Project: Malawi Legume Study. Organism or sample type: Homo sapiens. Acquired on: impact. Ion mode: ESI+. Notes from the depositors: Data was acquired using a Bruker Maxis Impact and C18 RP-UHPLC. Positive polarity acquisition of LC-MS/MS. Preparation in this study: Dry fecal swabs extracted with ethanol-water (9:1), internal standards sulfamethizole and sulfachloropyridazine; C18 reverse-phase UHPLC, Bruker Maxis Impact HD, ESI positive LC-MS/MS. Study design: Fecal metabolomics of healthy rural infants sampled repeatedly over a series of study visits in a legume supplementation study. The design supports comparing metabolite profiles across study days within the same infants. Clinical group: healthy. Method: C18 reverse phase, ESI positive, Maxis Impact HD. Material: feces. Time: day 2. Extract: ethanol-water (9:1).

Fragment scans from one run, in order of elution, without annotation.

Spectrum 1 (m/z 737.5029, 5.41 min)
{"peaks": [[118.100,28],[178.000,39],[184.075,54],[184.977,38],[185.072,33],[200.042,25],[288.285,28],[298.034,29],[311.976,34],[337.208,27],[389.047,32],[398.306,27],[411.280,29],[411.664,34],[440.540,32],[455.318,27],[511.099,31],[531.556,31],[536.240,36],[566.038,29],[592.816,29],[644.866,39],[653.976,28],[734.561,88],[735.224,28],[735.483,37],[735.586,26],[737.503,999]]}

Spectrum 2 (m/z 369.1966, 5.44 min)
{"peaks": [[85.074,77],[91.059,87],[98.981,213],[99.989,67],[116.990,87],[121.112,77],[144.988,136],[148.123,79],[163.001,131],[181.001,67],[191.986,74],[215.125,79],[220.089,92],[233.052,82],[241.017,77],[248.843,64],[254.116,67],[265.152,182],[284.915,61],[303.071,72],[307.228,69],[308.234,105],[311.230,64],[314.191,77],[341.204,166],[358.007,82],[367.342,79],[369.195,999]]}

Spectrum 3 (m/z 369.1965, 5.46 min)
{"peaks": [[85.033,71],[87.038,29],[98.980,189],[100.083,46],[116.991,101],[143.007,74],[144.984,72],[153.028,29],[161.014,76],[162.989,29],[191.850,49],[196.921,29],[209.037,32],[229.101,34],[229.132,32],[247.138,101],[255.178,35],[263.135,32],[265.149,679],[268.089,42],[283.149,56],[284.158,32],[292.922,30],[304.221,30],[307.219,65],[323.191,94],[341.201,58],[369.194,999]]}

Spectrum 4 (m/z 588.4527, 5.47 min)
{"peaks": [[124.032,28],[133.036,11],[171.107,38],[180.112,22],[192.111,12],[214.125,99],[215.126,10],[265.149,18],[295.212,13],[304.218,238],[304.719,85],[305.220,17],[307.226,999],[308.229,107],[343.166,14],[446.335,373],[446.837,219],[447.338,67],[447.842,14],[448.338,10]]}

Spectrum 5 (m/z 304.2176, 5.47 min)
{"peaks": [[83.091,29],[97.105,25],[98.017,47],[98.981,120],[99.025,29],[107.091,21],[111.025,108],[120.030,48],[124.031,195],[133.037,40],[135.003,32],[143.005,31],[161.015,54],[162.100,44],[171.107,190],[180.112,137],[189.124,23],[192.113,24],[205.119,20],[214.125,490],[223.130,20],[265.150,127],[267.234,20],[284.293,23],[295.211,55],[295.717,29],[302.308,21],[304.217,999]]}

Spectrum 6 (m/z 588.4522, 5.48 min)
{"peaks": [[124.033,26],[162.102,12],[171.107,43],[180.111,21],[214.124,106],[265.149,12],[295.212,12],[304.218,204],[304.719,75],[305.221,16],[307.226,999],[308.229,93],[446.335,271],[446.837,166],[447.339,57]]}

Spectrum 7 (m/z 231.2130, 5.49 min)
{"peaks": [[79.060,52],[81.076,47],[91.059,53],[93.074,78],[94.074,12],[95.092,44],[105.072,16],[107.061,14],[107.090,35],[108.094,12],[109.108,64],[111.120,26],[119.090,52],[120.092,19],[121.105,111],[123.122,44],[132.098,14],[133.104,89],[135.121,189],[136.123,46],[147.121,66],[149.137,121],[150.140,22],[161.135,44],[175.148,27],[189.167,39],[192.139,13],[231.213,999]]}

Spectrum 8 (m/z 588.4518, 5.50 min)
{"peaks": [[162.100,11],[171.107,27],[180.114,14],[214.125,76],[265.146,13],[295.214,14],[304.217,165],[304.720,62],[305.222,12],[307.225,999],[308.228,96],[343.165,35],[446.336,227],[446.838,113],[447.338,26]]}

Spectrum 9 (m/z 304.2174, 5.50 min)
{"peaks": [[81.076,41],[83.091,40],[98.018,44],[98.977,55],[99.025,77],[111.026,59],[116.991,39],[120.029,89],[124.032,182],[133.038,44],[138.065,36],[162.108,35],[168.008,34],[171.106,156],[180.112,231],[189.116,53],[192.113,51],[205.117,32],[214.125,541],[223.131,33],[247.134,49],[254.283,37],[265.148,59],[266.154,35],[284.297,133],[285.294,52],[302.306,231],[304.217,999]]}

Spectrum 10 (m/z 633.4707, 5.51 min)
{"peaks": [[205.123,15],[224.969,11],[307.139,11],[307.172,11],[307.225,871],[308.230,133],[325.225,14],[325.727,21],[346.237,18],[347.215,15],[349.235,999],[350.173,11],[350.238,186],[351.232,19],[467.335,33],[467.838,27],[468.351,13],[488.347,49],[489.869,15],[622.021,10]]}

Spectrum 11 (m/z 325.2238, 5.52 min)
{"peaks": [[79.060,249],[81.075,411],[83.090,119],[93.075,289],[95.090,999],[97.071,47],[107.090,291],[109.104,227],[121.104,231],[123.120,117],[132.954,47],[135.119,279],[137.135,47],[149.137,140],[161.137,50],[163.158,66],[175.153,87],[205.122,100],[231.209,92],[235.131,51],[249.226,152],[265.150,229],[283.162,64],[295.218,110],[304.219,109],[309.244,185],[323.154,49],[325.221,530]]}

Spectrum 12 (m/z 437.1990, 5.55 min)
{"peaks": [[99.994,46],[135.033,49],[155.016,96],[190.966,41],[213.038,46],[216.068,80],[216.944,41],[236.953,39],[241.035,47],[255.128,51],[268.265,171],[283.137,41],[299.154,47],[299.193,41],[299.258,999],[300.262,143],[308.248,37],[334.696,39],[359.243,39],[379.225,212],[382.043,62],[388.737,44],[389.864,47],[400.956,41],[414.253,47],[422.267,156],[434.309,51],[435.364,44]]}

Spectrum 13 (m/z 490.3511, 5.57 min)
{"peaks": [[85.034,71],[91.059,102],[105.074,107],[158.037,77],[159.125,82],[184.072,91],[216.142,85],[223.080,71],[303.246,74],[303.679,91],[321.187,91],[327.660,96],[336.138,96],[339.221,69],[348.073,82],[354.224,93],[373.094,121],[401.191,91],[404.997,77],[419.173,71],[423.681,112],[424.124,80],[442.190,159],[466.518,80],[472.177,80],[473.339,71],[487.284,93],[490.354,999]]}

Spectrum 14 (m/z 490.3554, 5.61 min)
{"peaks": [[85.033,314],[95.090,88],[112.092,85],[113.065,82],[119.091,95],[129.078,111],[145.054,98],[191.076,115],[232.900,79],[253.092,92],[258.997,105],[259.139,75],[273.012,79],[292.291,88],[310.308,102],[331.651,128],[337.169,82],[345.965,102],[347.208,111],[359.114,92],[390.437,111],[397.088,95],[414.264,85],[419.177,226],[437.184,108],[437.764,75],[470.004,92],[490.353,999]]}

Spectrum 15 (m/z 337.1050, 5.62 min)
{"peaks": [[95.015,40],[121.106,40],[172.081,68],[174.996,48],[186.061,70],[200.073,55],[200.938,70],[210.047,58],[213.003,68],[239.018,40],[243.100,98],[253.089,50],[268.933,50],[269.953,86],[315.140,60],[315.942,55],[323.653,86],[327.805,55],[335.211,108],[337.106,999]]}

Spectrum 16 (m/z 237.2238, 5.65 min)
{"peaks": [[79.058,86],[81.079,56],[82.077,61],[85.100,64],[97.105,139],[107.089,198],[109.106,64],[111.088,106],[111.121,125],[121.105,58],[123.118,120],[131.052,64],[135.122,78],[139.107,78],[149.136,298],[153.094,56],[153.131,106],[156.102,86],[163.152,92],[167.150,58],[176.068,58],[193.208,56],[195.008,75],[196.039,67],[215.027,70],[219.217,287],[220.216,198],[237.221,999]]}

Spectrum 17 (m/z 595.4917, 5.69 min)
{"peaks": [[172.115,27],[181.120,29],[297.228,11],[306.234,182],[306.736,65],[307.236,16],[309.242,999],[310.245,179],[311.247,19],[449.359,171],[449.861,116],[450.363,34]]}

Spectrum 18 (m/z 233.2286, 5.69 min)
{"peaks": [[79.060,39],[81.076,180],[82.077,9],[83.091,21],[93.075,65],[94.081,7],[95.090,160],[96.091,9],[97.106,39],[107.090,83],[108.095,10],[109.106,130],[110.111,9],[111.119,11],[121.105,293],[122.109,31],[123.122,62],[124.128,7],[135.121,270],[136.125,31],[137.136,113],[149.135,88],[151.151,79],[161.136,7],[163.154,26],[177.168,27],[191.182,11],[233.229,999]]}

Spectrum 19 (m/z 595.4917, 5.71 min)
{"peaks": [[172.115,28],[181.120,30],[297.228,14],[306.234,174],[306.736,72],[307.236,15],[309.242,999],[310.245,173],[311.247,18],[449.359,175],[449.861,99],[450.362,37]]}

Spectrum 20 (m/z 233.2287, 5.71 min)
{"peaks": [[79.060,64],[81.075,136],[82.080,7],[83.093,10],[93.075,65],[95.091,129],[96.095,20],[97.107,26],[105.075,10],[107.091,39],[109.105,45],[111.122,11],[121.105,272],[122.108,18],[123.122,42],[135.121,192],[136.126,31],[137.136,35],[138.141,16],[149.135,63],[150.140,14],[151.152,45],[163.154,36],[164.158,7],[177.167,17],[191.184,10],[226.062,7],[233.229,999]]}

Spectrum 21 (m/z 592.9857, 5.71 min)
{"peaks": [[172.117,42],[181.121,37],[297.229,13],[306.233,241],[306.735,94],[307.235,22],[309.242,999],[310.245,104],[343.168,13],[449.360,236],[449.861,154],[450.363,49]]}

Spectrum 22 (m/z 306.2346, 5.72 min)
{"peaks": [[79.059,13],[81.076,27],[95.091,11],[97.107,11],[98.981,44],[115.010,11],[116.991,21],[128.016,10],[134.999,13],[163.110,13],[172.091,9],[172.117,110],[181.119,130],[190.126,27],[229.115,14],[233.106,9],[243.135,11],[258.157,11],[267.165,47],[268.170,15],[283.159,14],[285.169,13],[288.242,11],[297.227,35],[297.730,23],[298.247,10],[304.310,26],[306.234,999]]}

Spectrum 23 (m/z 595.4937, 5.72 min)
{"peaks": [[172.114,19],[181.122,24],[306.234,160],[306.734,49],[307.231,13],[309.242,999],[310.244,162],[311.247,28],[449.360,115],[449.860,51],[450.361,29],[450.860,10]]}

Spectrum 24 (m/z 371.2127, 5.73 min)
{"peaks": [[85.034,999],[86.036,76],[86.101,43],[95.094,62],[98.981,213],[115.017,56],[116.983,43],[144.102,48],[210.935,42],[211.214,53],[221.224,43],[239.146,53],[267.138,54],[267.166,365],[268.169,59],[269.183,74],[285.171,145],[306.724,51],[310.243,56],[310.927,45],[313.241,315],[331.232,80],[333.219,46],[343.215,128],[351.024,51],[357.677,56],[360.019,53],[371.212,653]]}

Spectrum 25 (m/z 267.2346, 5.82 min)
{"peaks": [[79.061,47],[80.065,29],[81.038,35],[81.076,104],[83.092,80],[87.049,55],[91.057,22],[93.075,73],[95.089,73],[96.082,19],[97.108,41],[107.090,47],[109.106,67],[111.088,22],[113.064,39],[115.061,19],[119.087,31],[135.122,39],[139.815,21],[149.136,26],[153.813,22],[169.025,20],[172.956,23],[195.945,19],[231.212,47],[248.125,20],[249.221,67],[267.233,999]]}

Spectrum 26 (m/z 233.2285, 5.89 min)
{"peaks": [[77.044,52],[79.060,169],[81.075,136],[83.093,75],[93.076,195],[95.091,120],[98.999,81],[105.049,55],[107.090,110],[108.092,172],[119.030,114],[120.036,68],[121.108,545],[122.104,65],[135.124,318],[136.125,71],[137.138,120],[149.139,133],[151.144,55],[155.062,107],[158.993,65],[169.070,94],[172.105,55],[198.121,110],[201.135,75],[203.032,123],[216.080,81],[233.230,999]]}

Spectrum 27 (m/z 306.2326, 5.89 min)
{"peaks": [[91.059,50],[95.050,57],[98.016,50],[99.026,59],[109.105,59],[111.023,242],[120.034,49],[121.110,96],[123.123,80],[124.032,221],[144.083,63],[163.147,54],[169.096,57],[171.039,64],[172.117,78],[181.126,59],[193.133,104],[199.124,66],[202.126,106],[204.078,57],[204.122,50],[215.133,712],[224.139,50],[233.224,111],[252.094,49],[288.214,50],[304.304,92],[306.236,999]]}

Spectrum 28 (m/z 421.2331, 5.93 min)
{"peaks": [[83.117,36],[84.083,28],[85.034,37],[95.092,26],[109.106,52],[110.065,22],[120.970,26],[128.120,24],[146.986,56],[156.081,45],[157.086,20],[158.003,21],[186.925,26],[221.057,74],[241.057,28],[250.009,19],[271.109,20],[295.259,21],[297.084,20],[315.182,20],[321.142,74],[345.207,28],[361.905,42],[390.173,24],[393.035,22],[419.434,26],[419.706,28],[421.235,999]]}

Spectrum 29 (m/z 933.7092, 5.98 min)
{"peaks": [[225.086,27],[243.091,79],[257.130,24],[261.106,92],[319.197,48],[320.200,23],[337.206,427],[338.211,129],[339.206,33],[343.227,63],[355.217,999],[356.221,156],[357.216,20],[373.230,136],[374.227,21],[378.222,24],[586.136,17],[631.420,47],[632.442,21],[635.311,25],[635.456,893],[636.460,334],[637.311,15],[637.460,61],[638.452,18],[802.772,18],[887.501,15],[917.067,20]]}

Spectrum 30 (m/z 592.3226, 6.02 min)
{"peaks": [[124.080,27],[180.104,297],[181.107,37],[197.115,15],[210.140,18],[214.142,19],[227.118,19],[242.140,24],[273.163,36],[283.023,18],[291.172,19],[299.141,200],[299.196,17],[300.144,49],[301.156,999],[302.129,17],[302.161,183],[303.173,342],[304.178,93],[343.166,137],[344.170,57],[465.224,21],[466.189,17],[466.232,128],[467.240,20],[589.301,23],[590.307,29],[592.319,101]]}

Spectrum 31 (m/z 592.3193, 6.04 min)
{"peaks": [[124.080,48],[180.105,298],[181.108,62],[183.092,21],[214.110,20],[242.144,19],[244.156,18],[273.159,94],[274.167,22],[291.167,25],[299.141,211],[300.145,37],[301.157,999],[302.161,271],[303.121,29],[303.171,382],[304.147,27],[304.175,100],[343.166,156],[344.169,59],[346.190,21],[450.236,20],[464.220,28],[466.235,143],[467.239,61],[589.315,49],[590.320,26],[592.326,103]]}

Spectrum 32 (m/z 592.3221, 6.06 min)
{"peaks": [[124.082,32],[180.061,20],[180.104,306],[181.109,36],[197.110,20],[211.092,17],[213.140,22],[214.152,18],[227.120,20],[241.132,19],[242.145,29],[265.006,20],[272.119,18],[273.164,86],[299.140,164],[300.142,45],[301.157,999],[302.158,165],[303.170,365],[304.173,67],[343.166,134],[344.179,27],[466.236,115],[467.237,82],[468.246,22],[589.315,31],[590.312,27],[592.320,114]]}

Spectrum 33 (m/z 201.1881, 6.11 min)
{"peaks": [[75.051,23],[81.076,76],[83.055,60],[83.091,45],[85.070,23],[85.107,76],[89.064,158],[95.089,54],[97.067,19],[97.108,52],[97.996,36],[101.067,46],[103.079,215],[107.068,17],[116.007,45],[117.093,36],[121.093,30],[122.099,17],[123.120,29],[129.096,17],[129.982,22],[131.112,40],[139.116,35],[159.144,32],[163.151,65],[183.172,17],[191.130,17],[201.187,999]]}

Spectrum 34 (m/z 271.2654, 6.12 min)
{"peaks": [[81.075,632],[82.080,46],[83.091,442],[84.094,55],[85.107,37],[93.074,23],[95.090,999],[96.095,22],[97.105,391],[103.076,20],[109.105,636],[111.121,112],[113.136,35],[123.121,299],[125.135,46],[137.136,146],[139.142,33],[151.154,79],[153.164,32],[165.167,36],[179.191,25],[193.198,43],[211.208,22],[228.155,18],[235.244,195],[253.257,152],[254.254,30],[271.264,125]]}

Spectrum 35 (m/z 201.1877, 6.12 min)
{"peaks": [[81.076,56],[83.090,79],[85.107,84],[87.049,64],[88.027,32],[89.065,213],[95.089,68],[97.074,25],[97.107,34],[103.081,197],[107.074,102],[116.008,41],[117.098,78],[121.090,22],[123.102,22],[125.101,25],[127.117,26],[131.109,39],[133.956,23],[139.118,38],[159.136,50],[170.110,41],[177.109,27],[178.976,24],[179.106,52],[183.177,44],[184.186,64],[201.187,999]]}

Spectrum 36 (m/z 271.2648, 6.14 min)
{"peaks": [[79.059,61],[81.077,94],[82.071,33],[83.090,241],[93.076,36],[95.090,999],[96.092,33],[97.105,151],[109.106,360],[111.121,148],[112.124,39],[123.120,332],[137.137,187],[138.130,51],[139.113,46],[139.151,119],[151.119,35],[151.147,39],[165.165,30],[166.167,30],[183.176,33],[211.200,32],[229.221,32],[235.239,73],[253.257,167],[254.254,61],[260.731,30],[271.264,128]]}

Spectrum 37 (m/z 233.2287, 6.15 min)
{"peaks": [[77.046,34],[81.076,175],[83.089,29],[93.067,46],[95.091,282],[96.095,72],[107.091,88],[108.091,28],[109.106,86],[111.116,81],[116.987,32],[121.104,195],[122.110,38],[123.122,146],[135.085,35],[135.121,278],[137.134,67],[149.136,60],[150.972,73],[151.147,53],[177.163,51],[190.108,42],[199.070,32],[200.101,36],[201.103,42],[205.200,34],[221.103,48],[233.229,999]]}

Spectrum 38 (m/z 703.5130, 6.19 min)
{"peaks": [[81.074,15],[121.106,15],[135.115,20],[166.066,14],[184.077,235],[185.084,30],[260.124,13],[263.262,15],[275.190,16],[313.288,19],[331.229,27],[333.198,15],[335.255,134],[336.259,53],[337.105,85],[337.196,14],[337.227,18],[341.205,16],[364.973,17],[391.157,16],[391.189,22],[391.247,999],[392.250,214],[393.252,79],[416.195,13],[537.324,19],[549.346,15],[686.800,14]]}

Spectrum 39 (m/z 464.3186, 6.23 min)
{"peaks": [[81.075,93],[85.069,87],[116.988,90],[135.082,90],[137.065,93],[156.020,84],[173.024,72],[189.111,69],[197.011,141],[237.017,72],[292.303,421],[293.302,102],[294.298,72],[310.320,69],[325.891,69],[327.292,147],[333.178,90],[341.315,93],[347.102,78],[385.325,75],[390.241,117],[390.275,120],[401.216,93],[403.432,87],[407.251,81],[444.785,117],[447.305,108],[464.316,999]]}

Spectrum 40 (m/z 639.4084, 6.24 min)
{"peaks": [[86.101,33],[114.965,37],[132.041,44],[134.058,31],[139.022,32],[189.049,33],[201.031,33],[209.111,29],[244.112,34],[266.732,36],[286.992,29],[294.113,28],[328.186,29],[334.930,33],[402.961,28],[440.283,32],[448.306,36],[475.216,40],[508.766,32],[532.056,28],[553.299,56],[563.561,40],[585.034,29],[589.376,33],[592.760,37],[593.161,33],[636.274,30],[639.411,999]]}

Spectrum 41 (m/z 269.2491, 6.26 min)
{"peaks": [[81.076,229],[93.061,83],[95.091,41],[97.103,58],[101.064,66],[105.042,41],[107.092,61],[110.108,68],[111.120,76],[112.991,68],[121.104,44],[123.122,58],[135.120,144],[136.940,56],[137.109,41],[137.136,58],[138.137,49],[149.017,66],[154.947,58],[210.202,112],[214.088,49],[216.978,41],[228.982,61],[233.227,58],[245.149,88],[246.993,49],[251.241,207],[269.251,999]]}

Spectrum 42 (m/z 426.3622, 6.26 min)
{"peaks": [[83.092,23],[85.034,427],[113.101,21],[153.128,28],[162.121,25],[177.141,21],[191.105,33],[192.953,21],[194.081,25],[195.179,25],[212.114,23],[233.206,26],[234.240,30],[243.057,38],[247.029,22],[248.252,22],[259.176,26],[265.253,34],[269.175,27],[280.122,23],[311.247,26],[331.239,37],[339.212,26],[349.025,26],[393.162,29],[423.836,29],[424.343,76],[426.359,999]]}

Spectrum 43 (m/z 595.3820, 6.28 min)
{"peaks": [[109.960,23],[155.020,19],[171.067,36],[180.107,35],[182.110,20],[199.098,20],[259.122,20],[265.072,20],[301.155,78],[302.161,141],[303.166,25],[339.281,22],[343.166,21],[344.171,25],[348.243,19],[352.250,19],[392.882,19],[428.263,23],[431.667,20],[431.796,19],[444.793,42],[445.287,27],[467.233,22],[496.246,19],[592.317,34],[593.317,30],[593.351,24],[595.384,999]]}

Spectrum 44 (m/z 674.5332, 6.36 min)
{"peaks": [[233.238,11],[339.224,18],[345.238,56],[346.273,999],[347.276,273],[348.275,52],[351.252,462],[352.252,19],[537.528,12]]}

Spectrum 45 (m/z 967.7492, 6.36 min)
{"peaks": [[321.215,135],[339.179,31],[339.222,579],[340.230,126],[341.230,23],[345.239,220],[346.241,43],[357.232,526],[358.238,190],[359.244,28],[375.246,270],[376.247,83],[639.489,307],[640.492,192],[641.491,63],[642.480,26],[643.524,17],[662.506,108],[663.507,137],[664.502,38],[665.473,15],[667.332,16],[667.484,999],[668.415,17],[668.486,334],[669.487,72],[670.485,19],[671.497,21]]}

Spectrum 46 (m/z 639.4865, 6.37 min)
{"peaks": [[87.049,46],[103.086,24],[205.202,35],[321.209,144],[322.217,53],[323.263,28],[324.263,32],[337.273,105],[338.276,44],[339.223,976],[340.228,242],[342.220,26],[351.245,26],[357.143,29],[357.173,57],[357.233,848],[357.661,27],[358.236,209],[359.230,56],[361.227,33],[362.234,26],[363.250,29],[375.176,44],[375.245,401],[376.245,40],[380.247,32],[381.255,28],[639.486,999]]}

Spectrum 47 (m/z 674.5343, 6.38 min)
{"peaks": [[118.003,24],[140.018,21],[142.030,22],[171.098,22],[339.224,23],[341.297,27],[345.177,25],[345.243,119],[346.189,25],[346.273,999],[347.278,258],[348.279,73],[351.250,415],[352.253,55],[355.189,29],[355.284,30],[357.228,67],[361.273,37],[362.972,23],[394.291,22],[481.306,24],[487.309,24],[494.250,24],[551.772,24],[618.334,30],[618.369,26],[653.520,21],[672.422,25]]}

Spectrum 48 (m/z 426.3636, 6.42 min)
{"peaks": [[85.033,999],[97.073,85],[109.107,140],[123.870,57],[128.078,57],[135.088,64],[140.070,59],[143.126,72],[144.106,83],[150.142,79],[168.152,55],[169.054,55],[203.181,57],[210.113,59],[212.093,61],[220.944,57],[246.986,57],[255.134,68],[324.331,55],[339.215,226],[351.859,64],[358.226,66],[361.222,83],[367.286,162],[375.208,64],[375.237,59],[424.294,88],[424.338,206]]}

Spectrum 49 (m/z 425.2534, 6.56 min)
{"peaks": [[81.075,249],[82.066,111],[85.035,999],[88.045,124],[93.074,197],[131.089,107],[144.104,107],[155.093,129],[157.061,163],[165.093,180],[170.156,167],[210.831,124],[256.075,129],[257.072,107],[262.979,107],[265.274,201],[300.896,116],[321.213,214],[336.293,107],[339.043,154],[339.227,154],[345.223,124],[347.779,111],[355.222,141],[357.235,313],[375.243,133],[379.252,116],[425.258,184]]}

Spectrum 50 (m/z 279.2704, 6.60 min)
{"peaks": [[81.077,235],[83.090,171],[85.104,71],[95.090,219],[97.071,127],[97.107,63],[98.109,55],[107.089,116],[109.103,169],[110.110,61],[114.095,58],[119.091,58],[121.105,366],[135.120,409],[136.109,58],[137.134,55],[143.153,66],[149.101,95],[151.154,71],[165.158,69],[179.175,74],[208.825,55],[219.214,58],[245.225,66],[261.255,266],[263.097,61],[276.223,79],[279.272,999]]}

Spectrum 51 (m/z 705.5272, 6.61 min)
{"peaks": [[97.024,10],[125.002,27],[135.122,11],[184.049,14],[184.077,309],[185.082,26],[193.009,10],[216.112,10],[313.273,11],[313.297,11],[337.105,60],[337.244,13],[337.276,118],[338.112,10],[338.282,29],[364.261,12],[389.213,17],[391.247,999],[392.124,13],[392.252,209],[393.253,42],[418.275,11],[491.404,11],[496.428,14],[562.329,12],[703.576,58]]}
